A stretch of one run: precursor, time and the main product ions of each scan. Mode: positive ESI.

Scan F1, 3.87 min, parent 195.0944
# m/z|I(rel) (%)
129.0623|70
133.0890|100
177.0854|70

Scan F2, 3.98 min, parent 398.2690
# m/z|I(rel) (%)
99.0412|10
103.0754|31
125.0955|7
147.0730|7
147.1022|31
167.0704|11
177.0899|8
195.1001|12
225.1115|15
233.0378|8
235.1788|9
257.0972|10
278.2304|10
317.1648|9
323.1842|8
338.0691|10
396.2331|9
398.2714|100

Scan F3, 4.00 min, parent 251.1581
# m/z|I(rel) (%)
105.0675|48
123.0392|58
135.1239|60
137.0576|48
151.1134|52
161.0593|37
167.0667|47
169.1160|100
170.1251|38
185.0051|39
206.1157|45
213.0316|46
217.1206|35
225.1488|44
233.1168|62
233.1448|94
234.1863|41
249.0900|44

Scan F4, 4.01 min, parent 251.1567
# m/z|I(rel) (%)
123.0258|59
148.1540|22
151.0762|60
161.1273|57
169.0825|83
169.1190|100
173.1307|52
199.0217|60
215.1774|49
235.1899|39
247.0781|15
249.2510|15

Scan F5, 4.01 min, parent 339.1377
# m/z|I(rel) (%)
122.0349|10
123.0775|9
167.0701|100
177.1166|13
207.1018|13
221.1499|13
223.1012|9
223.1302|47
224.1353|24
275.0601|10
319.1872|14
322.1824|10
333.0748|9
337.0407|10
337.1060|11
337.1606|13
337.1981|80
339.1408|91

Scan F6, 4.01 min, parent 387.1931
# m/z|I(rel) (%)
123.0410|25
151.0774|25
163.0747|26
171.0974|27
181.0817|27
181.1185|29
201.1112|25
213.1097|35
221.1350|30
275.0764|44
289.1503|38
316.1288|27
323.1075|26
325.1090|28
356.1060|29
357.1322|26
385.1662|35
387.1932|100

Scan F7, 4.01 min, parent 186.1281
# m/z|I(rel) (%)
95.0126|19
101.0422|18
109.0990|12
111.0816|18
115.1035|14
127.0955|22
129.0938|21
139.0857|17
143.0768|13
145.1034|35
146.1015|11
157.0979|12
163.1164|87
167.1078|25
169.0748|13
170.0557|12
181.1267|11
186.1300|100

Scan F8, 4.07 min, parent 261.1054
# m/z|I(rel) (%)
143.1068|6
162.1318|5
169.0861|7
171.1078|6
195.2360|5
203.1082|5
205.1510|7
218.1224|5
219.0559|2
227.1497|6
259.1324|2
261.1064|100

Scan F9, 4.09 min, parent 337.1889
# m/z|I(rel) (%)
95.0478|26
125.0998|30
157.1016|35
167.0722|100
173.0937|22
216.1668|23
217.1375|22
223.1348|36
239.1347|23
259.1339|24
277.1631|27
291.0874|23
291.2321|30
303.1515|22
322.1520|23
335.1445|21
335.1830|70
335.2240|33

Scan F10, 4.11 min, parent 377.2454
# m/z|I(rel) (%)
107.0855|13
125.0937|20
137.0579|10
139.1096|9
157.0850|19
185.0794|10
187.1113|11
199.1381|10
217.1436|100
218.1452|18
285.2072|11
289.0714|9
313.2035|13
315.1394|9
341.2711|10
359.2424|56
375.1732|14
375.2430|9

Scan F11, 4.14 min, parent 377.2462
# m/z|I(rel) (%)
127.0770|4
135.1168|4
143.1125|6
159.0988|4
179.1012|4
199.1400|5
217.1432|35
218.1489|7
294.0760|4
295.1841|6
313.1882|5
315.1075|4
332.1905|4
359.2412|100
360.2485|20
361.1586|4
375.1299|6
375.1835|6

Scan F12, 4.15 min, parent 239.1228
# m/z|I(rel) (%)
105.0164|8
105.0334|12
113.0584|5
131.0735|4
147.0855|3
163.0319|3
163.0524|13
163.0757|100
164.0787|10
165.0925|2
181.1089|3
193.0828|4
193.1124|3
193.1583|3
221.1181|3
222.1202|3
237.0842|3
239.1255|19

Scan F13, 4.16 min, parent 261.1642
# m/z|I(rel) (%)
101.0593|3
123.0790|13
124.0822|4
126.1013|5
151.0756|36
162.0723|3
168.1128|4
196.1066|3
196.8765|3
197.1167|71
198.1192|10
215.1269|24
216.1362|4
218.1416|3
243.1091|4
243.1588|100
243.1978|4
244.1665|21

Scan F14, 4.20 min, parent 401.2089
# m/z|I(rel) (%)
99.0483|13
125.0956|19
137.0547|12
179.0727|11
185.1132|11
189.1105|21
201.1518|14
213.1106|11
223.1174|11
227.1239|12
243.1244|16
270.0511|12
365.2353|12
381.2234|19
383.1956|15
385.2220|13
399.2325|16
401.2144|100

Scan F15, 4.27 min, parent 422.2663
# m/z|I(rel) (%)
143.1048|32
159.0878|21
171.0989|26
175.0765|22
190.1109|23
217.1427|85
227.1321|26
228.1284|46
245.1388|56
246.1301|31
261.1312|22
295.1545|25
369.2451|24
384.1985|27
385.2590|35
387.2351|100
402.2128|65
403.2129|22

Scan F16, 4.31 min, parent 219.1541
# m/z|I(rel) (%)
95.0525|4
109.0972|5
127.1105|94
128.0940|4
128.1142|8
146.1218|3
173.1053|5
183.1098|4
190.0433|3
191.0541|4
201.1475|100
202.1563|12

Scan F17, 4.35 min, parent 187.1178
# m/z|I(rel) (%)
94.1225|15
99.0401|16
101.0957|15
109.0652|21
123.0799|12
141.0815|12
145.9579|11
151.0779|10
159.1036|13
163.0042|18
163.1132|29
169.0815|24
169.1201|29
169.1723|17
170.1232|19
171.0984|15
181.9472|16
187.1200|100

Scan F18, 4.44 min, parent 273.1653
# m/z|I(rel) (%)
99.0793|4
107.0472|4
111.0464|4
111.0661|5
121.0769|4
153.0885|5
163.1174|4
191.1049|9
203.0703|4
209.1202|4
227.1271|8
237.1510|4
245.0747|5
245.0993|6
245.1365|100
246.1385|16
255.1556|5
273.1666|17

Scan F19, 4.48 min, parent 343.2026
# m/z|I(rel) (%)
97.0632|82
134.1050|61
161.1297|86
167.1333|56
179.1146|55
221.1185|62
249.1485|55
251.2013|69
259.0762|64
264.1989|56
276.0435|62
285.1984|61
289.1737|100
305.1619|55
313.1235|69
325.2011|67
341.1574|55
341.2245|62

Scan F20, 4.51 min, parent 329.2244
# m/z|I(rel) (%)
95.0859|20
125.0990|26
155.1066|19
157.1217|35
181.1247|24
190.1202|20
193.1177|17
195.1414|19
211.1349|56
237.1077|17
257.1863|18
275.1994|16
293.2090|100
294.2212|31
295.2482|17
311.2224|79
312.2277|17
327.1773|14

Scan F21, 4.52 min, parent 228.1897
# m/z|I(rel) (%)
95.0503|16
110.1065|60
115.0756|37
137.0942|30
151.1129|13
155.1037|21
169.1184|31
175.1439|44
176.1538|25
192.1468|35
193.1603|100
194.1590|38
209.1443|39
209.1672|32
211.0930|30
211.1166|24
211.1391|30
211.1687|27

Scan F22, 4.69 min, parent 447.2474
# m/z|I(rel) (%)
109.0648|9
171.0995|12
185.1134|13
189.1094|13
193.0871|16
203.1249|9
219.1022|8
227.1286|45
241.1439|30
242.1501|13
245.1367|19
295.1833|8
351.2110|9
411.2382|26
412.2511|9
429.2490|100
430.2521|15
431.2444|14

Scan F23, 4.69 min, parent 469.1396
# m/z|I(rel) (%)
121.0680|36
149.0939|38
151.1087|39
181.0170|35
192.1578|40
201.0316|37
209.1233|39
225.0483|40
284.0611|40
298.2077|40
307.1182|44
351.2180|45
407.2159|34
449.2870|83
453.2495|36
466.2913|48
467.2276|43
467.2834|100

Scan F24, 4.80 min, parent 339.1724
# m/z|I(rel) (%)
113.0574|5
155.0986|4
162.0575|4
180.1105|4
211.1017|5
223.1687|4
239.2024|4
265.1439|6
277.1123|4
292.1721|4
293.1337|9
295.1236|4
317.1137|3
321.1969|4
321.2179|4
337.1645|5
337.1973|26
339.1756|100

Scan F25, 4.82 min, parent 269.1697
# m/z|I(rel) (%)
107.0823|7
111.0754|5
157.0856|7
159.1181|7
189.0842|7
195.0275|10
211.0992|8
215.1757|5
217.1570|2
223.0977|5
223.1317|38
223.2111|2
225.1336|7
250.9955|2
251.1255|7
269.1688|100

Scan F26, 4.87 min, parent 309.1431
# m/z|I(rel) (%)
99.0423|37
137.0630|46
161.0604|100
162.0645|57
163.0708|39
178.0778|37
185.0896|34
215.1071|43
216.1226|35
229.0869|37
235.0780|68
236.0796|36
249.1517|33
267.1020|55
289.1803|36
291.1947|100
293.2074|73
307.1568|39

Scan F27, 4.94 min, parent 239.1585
# m/z|I(rel) (%)
124.1350|4
137.0887|3
149.1015|15
163.0058|11
175.1073|13
179.0896|19
183.1422|16
187.0298|19
193.0845|14
193.1206|100
194.1258|14
203.1387|15
221.1537|18
221.1945|18
222.1896|13

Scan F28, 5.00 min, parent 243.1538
# m/z|I(rel) (%)
98.0948|20
109.1091|16
123.1131|27
124.1219|19
133.1024|43
151.0694|15
151.1087|61
173.1231|12
180.1495|16
183.1000|10
183.9506|15
190.1300|20
197.0777|21
197.1518|100
211.1277|14
225.1045|12
225.1254|12
225.1512|11

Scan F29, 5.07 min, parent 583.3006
# m/z|I(rel) (%)
119.0884|5
126.1043|4
152.0635|5
177.1085|5
193.0886|5
239.1209|6
245.1842|6
263.1525|6
295.1654|9
297.1834|5
303.1591|5
338.2085|5
395.2094|11
410.2101|5
567.4061|5
580.3444|5
581.3070|13
583.3075|100

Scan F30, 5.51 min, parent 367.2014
# m/z|I(rel) (%)
110.0679|58
171.1178|59
185.1192|48
207.0796|41
221.0563|50
228.1416|52
231.0454|41
257.1606|43
275.2048|46
305.2186|42
321.2038|55
343.1771|31
351.2478|100
355.8909|39
364.0602|33
365.1658|57
365.1881|56
365.2343|85

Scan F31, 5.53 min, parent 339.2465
# m/z|I(rel) (%)
135.1154|3
137.0941|6
173.1149|5
175.0883|4
181.0841|5
201.1470|5
231.1613|4
259.2460|4
275.1671|4
292.1966|5
293.2093|12
295.2213|3
321.1643|4
321.2494|4
323.2502|4
337.1015|57
337.2408|8
339.2498|100

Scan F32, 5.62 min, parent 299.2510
# m/z|I(rel) (%)
85.1031|10
97.1003|32
125.1356|12
131.0945|15
143.0709|10
156.1468|11
225.1125|30
227.1313|11
239.1187|11
239.2402|34
252.2668|12
263.2419|18
279.2153|18
280.2334|22
281.2515|26
282.2504|19
282.2795|100
284.2944|11

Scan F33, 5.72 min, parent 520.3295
# m/z|I(rel) (%)
104.1059|27
109.0893|5
141.0904|5
179.0750|5
184.0724|100
185.0766|13
218.1520|4
222.1147|4
223.1290|4
237.1551|4
245.1455|7
245.1963|4
258.1138|4
501.2809|4
502.3410|11
503.3398|7
517.3145|5
518.3127|7

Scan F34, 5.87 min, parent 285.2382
# m/z|I(rel) (%)
81.0659|21
111.1215|19
133.0967|16
143.0605|18
163.0756|23
177.1670|19
193.2043|28
194.0027|23
203.1861|15
211.1746|19
239.2033|100
241.1107|16
244.1208|27
268.2604|32
268.3036|18
283.1272|24
283.1575|17
285.2359|16

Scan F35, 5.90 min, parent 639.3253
# m/z|I(rel) (%)
99.0354|24
152.0611|23
171.1004|24
197.0774|25
227.1354|39
228.1295|23
239.1242|43
328.2141|23
335.2361|26
337.0913|52
424.2000|26
451.2324|65
524.3180|26
604.4094|25
619.3298|32
637.3453|100
637.3871|44
637.4384|23

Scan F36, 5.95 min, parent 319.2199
# m/z|I(rel) (%)
143.1115|7
152.1145|7
191.1366|8
207.0141|13
257.1875|10
274.2188|6
301.1913|8
319.2229|100

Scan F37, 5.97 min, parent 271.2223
# m/z|I(rel) (%)
81.0665|44
133.1028|26
182.1286|14
193.1857|36
217.1972|34
218.1820|33
223.1981|10
225.2273|36
235.2050|100
253.1435|26
253.2168|65
267.8836|13

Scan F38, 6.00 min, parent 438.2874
# m/z|I(rel) (%)
95.0538|32
97.1007|46
181.1260|25
209.1156|24
211.0928|64
219.1044|30
259.1702|24
266.2828|100
267.1342|26
267.2903|41
276.1923|32
300.0792|35
322.1449|32
364.2565|25
392.2406|28
420.2926|55
436.2507|41
436.3127|40

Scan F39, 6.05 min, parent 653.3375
# m/z|I(rel) (%)
135.1156|21
151.0771|17
211.0893|19
227.1303|50
239.1204|37
251.1076|19
315.1917|21
350.2170|20
353.1983|16
433.2871|19
437.2112|47
437.2601|18
438.2142|17
440.2372|16
465.2437|100
466.2458|48
650.3937|19
651.3613|36

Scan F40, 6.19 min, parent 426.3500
# m/z|I(rel) (%)
97.0665|5
157.0571|4
161.0806|4
161.1373|4
163.0369|4
177.1079|4
180.8243|4
197.1168|7
247.1445|4
253.2149|5
317.2173|5
320.1970|5
337.1944|4
367.2451|4
381.3497|4
389.2780|4
409.3148|12
426.3555|100

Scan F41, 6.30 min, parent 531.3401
# m/z|I(rel) (%)
147.1132|38
175.1485|44
189.1102|37
211.0929|38
227.1254|40
228.1316|49
289.1222|42
303.1873|40
313.1904|41
371.2451|72
372.2325|38
383.2159|38
387.2370|70
447.2824|40
457.2577|38
513.3409|100
529.2767|45
529.3456|57

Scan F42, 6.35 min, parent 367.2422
# m/z|I(rel) (%)
130.0806|11
133.1023|12
177.1195|23
179.0677|24
185.0247|11
217.0383|12
221.1110|11
275.2030|85
287.1683|15
297.1659|22
323.1936|17
341.1985|12
351.2268|14
365.1334|26
365.1559|19
365.2258|31
365.2608|100
367.2433|41

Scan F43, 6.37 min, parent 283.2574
# m/z|I(rel) (%)
101.0582|20
123.1188|22
135.0699|26
135.0909|28
143.1106|21
144.0649|24
149.1298|50
163.1509|40
185.1579|33
199.1645|33
213.1805|38
221.2320|24
227.2107|21
247.2056|37
247.2479|100
265.2517|97
266.2430|25
281.1410|20

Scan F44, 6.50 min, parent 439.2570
# m/z|I(rel) (%)
121.0490|25
147.0786|19
149.0673|14
175.1529|23
204.8363|10
205.1263|18
239.1232|100
257.1141|20
285.1801|17
291.2003|22
295.1513|17
321.3076|20
348.1932|12
349.1813|17
367.2504|18
368.1459|12
391.2081|17
437.2812|33

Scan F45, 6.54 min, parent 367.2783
# m/z|I(rel) (%)
82.0781|2
125.0956|2
143.0499|2
152.8677|1
161.1366|2
165.0954|2
181.0927|1
289.1683|2
308.2350|2
309.1247|2
323.2480|2
329.2196|1
332.2649|2
365.1450|2
365.2021|3
365.2663|16
367.2818|100

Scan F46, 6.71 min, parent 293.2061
# m/z|I(rel) (%)
95.0502|34
97.8783|12
111.0777|62
119.0735|31
149.1238|24
151.0905|36
151.1147|100
160.9051|12
173.1307|35
205.1079|32
205.1172|40
223.1363|33
237.1625|28
275.2078|61
275.2394|28

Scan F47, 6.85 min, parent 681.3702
# m/z|I(rel) (%)
127.0720|22
159.0781|18
235.1511|16
239.1242|49
291.1561|17
322.1942|16
343.1687|16
393.3028|16
437.3456|21
445.2750|19
465.2466|100
466.2427|29
493.2786|36
494.3322|19
632.4952|18
663.4492|25
670.3926|18
679.4249|45

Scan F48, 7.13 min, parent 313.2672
# m/z|I(rel) (%)
90.0649|81
91.0519|87
95.0838|68
120.8655|24
125.1294|62
135.0553|78
149.0445|57
253.1052|64
255.1677|35
258.2495|42
271.1337|100
277.1677|57
290.1420|91
299.1540|50
311.1515|49
311.2809|49

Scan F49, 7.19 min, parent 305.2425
# m/z|I(rel) (%)
99.1188|19
99.8559|14
105.0672|18
135.1133|20
147.1190|20
149.1373|21
155.1127|28
179.0779|14
193.1175|14
205.1947|16
207.1391|22
221.1558|32
235.1297|29
241.2034|20
246.2366|24
274.6962|14
288.2511|11
305.2435|100

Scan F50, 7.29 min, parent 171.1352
# m/z|I(rel) (%)
126.1044|12
127.1105|8
153.0889|7
171.1361|100

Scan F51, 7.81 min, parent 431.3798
# m/z|I(rel) (%)
81.0652|16
97.0989|19
121.0973|18
125.1311|18
133.0995|20
143.0809|16
151.1479|18
159.1152|17
166.0881|19
202.1340|17
217.1405|18
285.2564|23
289.2496|18
341.3314|27
395.3752|32
413.3777|100
414.3797|21
429.4424|18

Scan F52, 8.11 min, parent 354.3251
# m/z|I(rel) (%)
99.0617|14
100.0647|6
111.1157|12
139.1457|8
153.1592|7
185.1378|8
194.1208|7
196.0556|6
293.2797|8
303.2718|5
311.2723|6
313.2855|27
331.1960|6
331.2975|100
332.3053|12
335.2976|5
349.3154|9
352.3472|7

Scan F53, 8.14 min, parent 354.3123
# m/z|I(rel) (%)
99.0668|9
101.0342|5
111.0601|10
113.0793|10
117.0708|10
120.0455|5
121.0630|5
131.0896|5
135.0776|5
147.0817|5
173.1282|5
183.1387|5
243.2266|6
313.2886|17
327.2906|11
331.3030|100
332.3081|38
350.2747|7

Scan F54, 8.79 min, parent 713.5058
# m/z|I(rel) (%)
109.1015|28
117.0898|41
157.0995|29
197.1179|35
228.2057|37
281.1106|35
285.2780|27
315.0938|27
331.1008|31
495.2027|30
513.3389|100
514.3402|27
529.3861|27
555.0264|28
593.4236|35
655.4952|37
697.3660|36
711.4788|29

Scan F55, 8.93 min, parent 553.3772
# m/z|I(rel) (%)
111.1178|4
119.0851|3
159.1154|3
181.0944|3
209.0876|3
221.0271|3
259.1771|3
262.2458|3
271.1251|3
283.1540|4
299.3491|3
313.1809|29
323.1808|3
511.2724|3
515.2302|3
534.4841|6
536.4975|3
553.3853|100

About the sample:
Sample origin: Mus musculus
Acquired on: maXis
Preparation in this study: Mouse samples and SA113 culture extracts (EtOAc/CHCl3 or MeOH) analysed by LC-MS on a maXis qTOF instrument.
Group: G3
Dataset: Staphylococcus aureus SA113 - Mice atopic dermatitis experiments
